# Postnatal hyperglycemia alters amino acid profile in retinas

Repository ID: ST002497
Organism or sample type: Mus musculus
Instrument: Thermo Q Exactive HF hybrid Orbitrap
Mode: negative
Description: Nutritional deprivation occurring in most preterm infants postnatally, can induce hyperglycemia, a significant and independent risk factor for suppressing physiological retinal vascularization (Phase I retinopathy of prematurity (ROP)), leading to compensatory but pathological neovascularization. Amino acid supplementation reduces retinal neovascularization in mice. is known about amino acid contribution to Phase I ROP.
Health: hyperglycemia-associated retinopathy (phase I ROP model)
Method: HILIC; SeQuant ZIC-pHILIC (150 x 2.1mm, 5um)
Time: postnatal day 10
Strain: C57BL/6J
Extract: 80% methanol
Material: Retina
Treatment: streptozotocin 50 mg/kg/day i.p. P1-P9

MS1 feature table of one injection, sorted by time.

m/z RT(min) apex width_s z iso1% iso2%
372.970 8.68 2.8e4 20 - - -
361.130 8.68 2.1e4 16 - - -
215.103 8.68 1.9e4 20 - - -
256.006 8.68 1.8e4 22 - - -
234.024 8.71 7.4e4 19 - - -
345.023 8.71 4.3e4 17 - - -
367.037 8.71 3.6e4 14 - - -
293.997 8.71 2.9e4 23 - - -
277.988 8.71 2.9e4 22 - - -
326.027 8.71 1.8e4 12 - - -
145.051 8.73 3.9e4 11 - - -
91.039 8.73 2.7e4 11 - - -
336.898 8.73 2.2e4 27 - - -
252.009 8.75 2.2e4 22 - - -
174.977 8.75 1.9e4 15 - - -
128.992 8.77 2.5e4 7 - - -
150.075 8.77 2.4e4 9 - - -
455.115 8.80 4.7e4 11 1 16 -
94.996 8.80 3.6e4 7 - - -
425.105 8.80 1.8e4 14 - - -
300.039 8.82 6.0e4 21 1 10 -
433.133 8.82 4.1e4 13 1 18 -
122.966 8.82 3.5e4 48 - - -
477.097 8.82 2.9e4 10 - - -
143.045 8.82 2.5e4 19 - - -
228.931 8.82 1.9e4 15 - - -
134.972 8.82 1.8e4 43 - - -
128.070 8.84 1.3e5 14 - - -
179.034 8.84 8.2e4 16 1 11 -
80.011 8.84 5.0e4 192 - - -
96.976 8.87 1.0e5 49 - - -
233.077 8.87 4.8e4 15 - - -
152.001 8.87 4.2e4 14 - - -
174.954 8.87 2.8e4 69 - - -
260.088 8.87 1.8e4 11 - - -
95.979 8.89 1.5e5 223 - - -
344.058 8.89 8.9e4 25 - - -
154.946 8.89 6.0e4 61 - - -
240.054 8.89 5.0e4 20 - - -
173.956 8.89 4.0e4 60 - - -
410.030 8.89 2.6e4 15 - - -
261.066 8.89 2.1e4 23 - - -
311.037 8.89 1.9e4 15 - - -
135.044 8.89 1.9e4 22 - - -
282.168 8.91 4.5e4 7 - - -
91.039 8.91 2.5e4 8 - - -
308.098 8.94 3.6e4 15 - - -
456.101 8.94 2.7e4 25 - - -
609.140 8.96 4.3e4 21 1 22 -
93.018 8.96 3.8e4 98 - - -
305.069 8.96 3.0e4 22 - - -
91.029 8.98 8.1e4 17 - - -
108.019 8.98 3.4e4 13 - - -
95.024 8.98 3.1e4 10 - - -
870.251 8.98 2.9e4 17 - - -
107.024 8.98 2.3e4 17 - - -
173.082 8.98 2.1e4 10 - - -
587.158 9.01 1.5e5 19 1 20 -
198.979 9.01 8.1e4 15 1 12 38
136.050 9.01 6.5e4 13 - - -
186.078 9.01 6.1e4 8 - - -
110.035 9.01 5.5e4 14 - - -
175.061 9.01 3.3e4 8 - - -
138.066 9.01 3.3e4 12 - - -
116.094 9.01 2.2e4 15 - - -
892.233 9.01 2.2e4 19 1 32 -
132.055 9.03 1.5e5 12 1 6 -
371.083 9.03 1.2e5 14 1 17 -
145.051 9.03 1.1e5 8 - - -
366.066 9.03 1.0e5 24 1 17 -
163.062 9.03 9.0e4 10 - - -
131.035 9.03 7.7e4 8 - - -
133.051 9.03 7.0e4 7 - - -
121.051 9.03 5.6e4 12 - - -
148.050 9.03 5.6e4 12 - - -
120.055 9.03 5.5e4 10 - - -
122.035 9.03 5.4e4 8 - - -
157.051 9.03 4.8e4 8 - - -
171.067 9.03 4.5e4 10 - - -
150.066 9.03 4.3e4 12 - - -
159.067 9.03 4.0e4 7 - - -
116.048 9.03 3.9e4 14 - - -
130.040 9.03 3.9e4 7 - - -
134.035 9.03 3.8e4 12 - - -
124.050 9.03 3.8e4 31 - - -
94.962 9.03 3.8e4 29 - - -
177.077 9.03 3.6e4 8 - - -
147.066 9.03 3.6e4 12 - - -
123.055 9.03 3.5e4 13 - - -
105.045 9.03 3.3e4 11 - - -
162.066 9.03 3.1e4 8 - - -
190.073 9.03 3.0e4 13 - - -
118.040 9.03 2.8e4 10 - - -
198.078 9.03 2.6e4 13 - - -
189.076 9.03 2.5e4 17 - - -
420.144 9.03 2.5e4 18 - - -
90.009 9.03 2.4e4 10 - - -
216.088 9.03 2.1e4 10 - - -
202.073 9.03 2.1e4 11 - - -
213.089 9.03 2.0e4 12 - - -
146.071 9.03 2.0e4 7 - - -
462.148 9.03 1.9e4 12 - - -
191.093 9.03 1.8e4 7 - - -
161.082 9.03 1.8e4 9 - - -
848.269 9.05 4.9e4 13 1 36 -
282.170 9.08 8.4e4 14 1 10 -
119.034 9.08 6.3e4 16 - - -
143.034 9.08 3.6e4 22 - - -
128.009 9.08 3.3e4 17 - - -
179.098 9.08 1.9e4 17 - - -
697.230 9.08 1.8e4 13 - - -
105.018 9.10 1.4e5 14 - - -
341.072 9.10 3.7e4 13 - - -
173.056 9.10 2.4e4 18 - - -
414.138 9.13 4.6e4 11 - - -
305.011 9.13 3.7e4 13 - - -
154.086 9.13 2.2e4 61 - - -
89.039 9.13 1.9e4 19 - - -
305.062 9.15 1.1e5 13 1 11 -
282.000 9.15 6.1e4 10 - - -
232.064 9.15 4.6e4 14 - - -
323.073 9.15 4.6e4 11 - - -
345.080 9.15 4.0e4 28 - - -
94.963 9.15 3.7e4 15 - - -
419.129 9.15 3.1e4 12 1 19 -
89.008 9.15 2.4e4 37 - - -
153.027 9.15 2.3e4 14 - - -
436.120 9.15 1.9e4 14 - - -
212.023 9.17 1.4e5 15 - - -
277.086 9.17 1.2e5 12 1 9 -
114.033 9.17 7.7e4 14 - - -
245.043 9.17 5.4e4 14 - - -
145.061 9.17 3.3e4 14 - - -
96.976 9.19 9.2e4 35 - - -
120.070 9.19 2.7e4 5 - - -
259.004 9.19 1.7e4 15 - - -
236.004 9.22 1.0e5 19 - - -
122.975 9.22 7.6e4 45 - - -
222.043 9.22 4.8e4 18 - - -
154.047 9.22 3.4e4 12 - - -
288.072 9.22 3.3e4 12 - - -
210.043 9.22 2.8e4 12 - - -
253.031 9.22 2.4e4 32 - - -
226.996 9.24 1.7e5 44 - - -
306.083 9.24 6.4e4 15 1 17 -
746.251 9.24 5.6e4 11 1 32 -
254.033 9.24 4.0e4 18 - - -
177.039 9.24 3.9e4 19 - - -
381.031 9.24 3.1e4 46 - - -
507.122 9.24 3.1e4 8 - - -
91.039 9.24 2.8e4 11 - - -
485.140 9.26 9.7e4 12 1 20 -
145.051 9.26 6.7e4 5 - - -
201.124 9.26 3.6e4 16 - - -
378.104 9.26 2.6e4 21 - - -
317.111 9.26 2.1e4 9 - - -
171.067 9.26 1.9e4 24 - - -
211.083 9.26 1.8e4 17 - - -
312.120 9.26 1.8e4 9 - - -
114.077 9.28 9.3e4 11 - - -
242.040 9.28 7.4e4 11 - - -
688.196 9.28 2.2e4 11 - - -
159.067 9.28 2.0e4 7 - - -
463.158 9.31 1.3e5 15 1 24 -
203.091 9.31 3.1e4 11 - - -
301.140 9.31 2.0e4 18 - - -
166.017 9.31 2.0e4 18 - - -
242.079 9.31 2.0e4 14 - - -
405.104 9.33 9.6e4 23 1 28 -
140.985 9.33 4.0e4 45 - - -
235.953 9.33 3.3e4 23 - - -
146.965 9.33 2.0e4 25 - - -
666.215 9.33 1.9e4 12 - - -
180.021 9.35 1.8e5 12 - - -
226.038 9.35 1.5e5 22 1 6 -
225.054 9.35 1.1e5 33 - - -
175.071 9.35 6.3e4 28 - - -
265.044 9.35 6.2e4 18 - - -
145.051 9.35 4.7e4 8 - - -
282.120 9.35 2.9e4 12 - - -
276.054 9.35 2.0e4 23 - - -
187.108 9.37 1.5e5 13 1 11 -
203.051 9.37 5.9e4 25 - - -
202.082 9.37 5.5e4 16 - - -
371.109 9.37 5.0e4 19 - - -
124.006 9.37 3.3e4 15 - - -
228.098 9.37 3.2e4 12 - - -
227.103 9.37 2.9e4 58 - - -
382.121 9.37 2.6e4 20 - - -
171.040 9.37 1.7e4 37 - - -
189.003 9.40 1.5e5 31 1 7 -
205.082 9.40 1.0e5 15 - - -
170.996 9.40 7.7e4 18 - - -
246.109 9.40 4.4e4 16 - - -
216.098 9.40 3.8e4 16 - - -
336.898 9.40 3.5e4 15 1 23 -
270.065 9.40 3.4e4 12 - - -
364.059 9.40 3.2e4 15 - - -
236.023 9.40 2.9e4 20 - - -
91.038 9.40 2.6e4 7 - - -
332.135 9.40 2.4e4 12 - - -
114.019 9.40 2.2e4 20 - - -
333.012 9.40 2.1e4 12 - - -
162.040 9.40 1.9e4 16 - - -
203.833 9.40 1.9e4 12 - - -
324.057 9.40 1.8e4 15 - - -
364.110 9.40 1.7e4 18 - - -
151.060 9.42 1.8e5 18 1 6 -
132.029 9.42 1.7e5 13 - - -
206.030 9.42 1.3e5 51 - - -
391.154 9.42 1.2e5 16 1 20 -
168.077 9.42 1.1e5 13 - - -
119.049 9.42 1.1e5 15 - - -
399.096 9.42 8.7e4 15 1 20 -
221.059 9.42 6.7e4 16 - - -
355.031 9.42 5.5e4 13 1 36 -
161.008 9.42 4.8e4 23 - - -
135.056 9.42 4.8e4 9 - - -
403.555 9.42 3.7e4 15 2 44 -
278.081 9.42 3.5e4 15 - - -
432.009 9.42 3.4e4 16 - - -
789.235 9.42 3.2e4 15 1 44 -
542.215 9.42 2.9e4 11 - - -
134.060 9.42 2.3e4 15 - - -
154.061 9.42 2.3e4 20 - - -
254.697 9.42 2.1e4 12 - - -
222.856 9.42 2.1e4 21 - - -
372.971 9.42 2.1e4 9 - - -
175.060 9.42 2.0e4 22 - - -
392.060 9.42 1.9e4 19 - - -
218.030 9.42 1.9e4 32 - - -
174.040 9.42 1.9e4 15 - - -
117.018 9.45 1.2e5 23 - - -
371.167 9.45 9.8e4 12 - - -
93.033 9.45 8.9e4 22 - - -
305.045 9.45 6.1e4 19 1 18 -
243.062 9.45 3.6e4 13 - - -
207.029 9.45 3.2e4 15 - - -
217.119 9.45 2.5e4 12 - - -
580.161 9.45 2.4e4 12 - - -
300.120 9.45 2.2e4 20 - - -
148.032 9.45 2.1e4 29 - - -
198.953 9.45 2.0e4 36 - - -
392.146 9.45 2.0e4 12 - - -
596.205 9.45 1.9e4 16 - - -
594.210 9.45 1.9e4 18 - - -
180.110 9.48 1.6e5 13 1 9 -
181.063 9.48 8.5e4 13 1 9 -
189.089 9.48 7.3e4 12 - - -
275.071 9.48 1.7e4 9 - - -
196.073 9.50 1.1e5 12 - - -
241.094 9.50 9.5e4 15 - - -
239.003 9.50 9.0e4 12 - - -
295.084 9.50 8.8e4 12 1 14 -
316.980 9.50 8.5e4 12 - - -
238.007 9.50 3.0e4 9 - - -
315.984 9.50 2.4e4 13 - - -
210.004 9.50 2.2e4 14 - - -
232.093 9.50 2.2e4 54 - - -
294.087 9.50 1.9e4 12 - - -
290.088 9.53 7.2e4 17 - - -
245.114 9.53 7.1e4 17 - - -
334.991 9.53 6.5e4 12 - - -
116.927 9.53 5.5e4 6 - - -
269.062 9.53 4.1e4 10 - - -
173.081 9.53 3.9e4 12 - - -
225.051 9.53 2.6e4 15 - - -
461.179 9.53 2.3e4 13 - - -
91.039 9.53 2.1e4 8 - - -
333.995 9.53 1.7e4 13 - - -
308.995 9.55 7.8e4 10 - - -
138.022 9.55 7.1e4 13 - - -
279.053 9.55 7.0e4 10 - - -
338.085 9.55 6.8e4 12 - - -
220.007 9.55 6.4e4 9 - - -
145.051 9.55 6.3e4 17 - - -
236.004 9.55 4.8e4 27 - - -
271.067 9.55 3.5e4 9 - - -
212.075 9.55 2.9e4 23 - - -
148.039 9.55 2.7e4 7 - - -
350.090 9.55 2.3e4 12 - - -
342.104 9.57 1.0e5 9 - - -
522.246 9.57 9.2e4 10 1 31 -
544.228 9.57 8.2e4 10 1 24 -
171.077 9.57 6.4e4 17 - - -
293.049 9.57 6.3e4 9 - - -
390.141 9.57 2.3e4 17 - - -
345.067 9.57 2.1e4 16 - - -
205.832 9.57 1.9e4 32 - - -
332.125 9.60 5.5e4 14 - - -
303.058 9.60 5.1e4 9 - - -
162.076 9.60 5.0e4 17 - - -
242.114 9.60 4.5e4 18 - - -
206.066 9.62 1.7e5 17 1 6 -
326.073 9.62 4.0e4 17 - - -
309.046 9.65 1.5e5 22 1 12 -
363.154 9.65 5.6e4 10 1 16 -
148.062 9.65 4.7e4 19 - - -
345.103 9.65 4.5e4 22 - - -
502.277 9.65 2.9e4 10 1 29 -
335.049 9.65 2.8e4 9 - - -
144.065 9.65 2.2e4 17 - - -
282.029 9.65 2.0e4 24 - - -
197.021 9.68 3.0e4 14 - - -
132.065 9.68 2.5e4 14 - - -
304.080 9.68 1.8e4 11 - - -
524.259 9.68 1.7e4 10 - - -
360.130 9.70 2.2e4 15 - - -
383.203 9.72 4.8e4 11 1 20 -
152.995 9.72 4.6e4 13 - - -
94.996 9.72 3.6e4 37 - - -
130.050 9.72 2.2e4 18 - - -
73.028 9.74 1.5e5 17 - - -
262.129 9.74 8.4e4 11 1 14 -
185.006 9.74 5.9e4 17 - - -
144.029 9.74 3.6e4 26 - - -
350.073 9.74 2.8e4 14 - - -
231.011 9.74 2.8e4 27 - - -
209.066 9.74 2.8e4 17 - - -
146.081 9.74 2.6e4 15 - - -
369.098 9.74 2.5e4 13 - - -
204.087 9.74 1.9e4 14 - - -
201.076 9.74 1.8e4 38 - - -
220.118 9.76 1.5e5 14 1 10 -
160.097 9.76 1.2e5 14 - - -
103.002 9.76 7.3e4 21 - - -
141.016 9.76 7.2e4 17 - - -
83.013 9.76 5.2e4 25 - - -
225.037 9.76 3.9e4 12 - - -
99.044 9.76 3.7e4 15 - - -
175.024 9.76 2.3e4 18 - - -
544.309 9.76 2.2e4 9 - - -
211.000 9.78 1.6e5 15 1 6 -
158.117 9.78 9.0e4 15 1 9 -
347.025 9.78 7.3e4 13 1 14 -
346.055 9.78 5.9e4 13 1 14 -
206.103 9.78 4.4e4 15 - - -
131.034 9.78 2.3e4 26 - - -
406.148 9.78 1.9e4 11 - - -
144.102 9.81 4.0e4 15 - - -
572.080 9.81 3.2e4 16 - - -
323.062 9.81 2.4e4 10 - - -
191.055 9.81 2.4e4 14 - - -
329.109 9.81 1.9e4 12 - - -
437.070 9.83 5.1e4 11 - - -
201.087 9.83 4.0e4 15 - - -
341.072 9.83 3.3e4 12 - - -
355.052 9.83 1.9e4 14 - - -
315.093 9.85 1.4e5 11 1 11 -
325.041 9.85 6.9e4 28 1 13 -
257.077 9.85 3.6e4 11 - - -
267.025 9.85 3.5e4 12 - - -
94.996 9.85 3.5e4 23 - - -
357.067 9.85 3.4e4 32 - - -
365.036 9.85 3.0e4 25 - - -
136.862 9.85 1.9e4 10 - - -
125.899 9.88 1.1e5 14 - - -
323.079 9.88 6.9e4 12 1 13 -
367.105 9.88 5.0e4 17 1 17 -
145.061 9.88 4.8e4 18 - - -
242.051 9.88 4.1e4 13 - - -
371.083 9.88 2.9e4 13 - - -
353.072 9.88 2.7e4 15 - - -
245.114 9.88 2.6e4 12 - - -
113.023 9.90 6.3e4 21 - - -
252.065 9.92 1.3e5 23 - - -
211.039 9.92 1.0e5 19 1 6 -
199.000 9.92 6.7e4 12 - - -
164.038 9.92 5.9e4 14 - - -
161.044 9.92 5.0e4 21 - - -
94.962 9.92 3.6e4 10 - - -
348.087 9.92 3.3e4 18 - - -
143.034 9.92 3.0e4 21 - - -
252.054 9.92 2.0e4 25 - - -
184.967 9.92 2.0e4 19 - - -
268.105 9.92 1.7e4 21 - - -
153.016 9.95 6.2e4 12 - - -
188.938 9.95 3.1e4 12 - - -
122.966 9.95 2.7e4 17 - - -
180.033 9.95 2.6e4 12 - - -
405.096 9.95 2.4e4 12 - - -
194.939 9.95 2.4e4 12 - - -
166.956 9.95 2.2e4 19 - - -
110.975 9.95 1.9e4 14 - - -
162.959 9.97 3.2e4 12 - - -
342.074 9.97 2.4e4 13 - - -
281.027 9.97 1.9e4 11 - - -
125.898 9.99 6.9e4 13 - - -
136.862 9.99 5.5e4 8 - - -
232.924 9.99 3.2e4 6 - - -
156.942 9.99 2.2e4 18 - - -
217.082 10.01 2.6e4 14 - - -
321.049 10.01 1.9e4 15 - - -
180.925 10.04 2.8e4 8 - - -
178.814 10.06 9.7e4 14 - - -
198.891 10.06 1.9e4 11 - - -
140.918 10.09 1.6e5 18 - - -
180.812 10.09 2.4e4 17 - - -
252.935 10.11 6.3e4 17 - - -
258.733 10.11 5.9e4 11 - - -
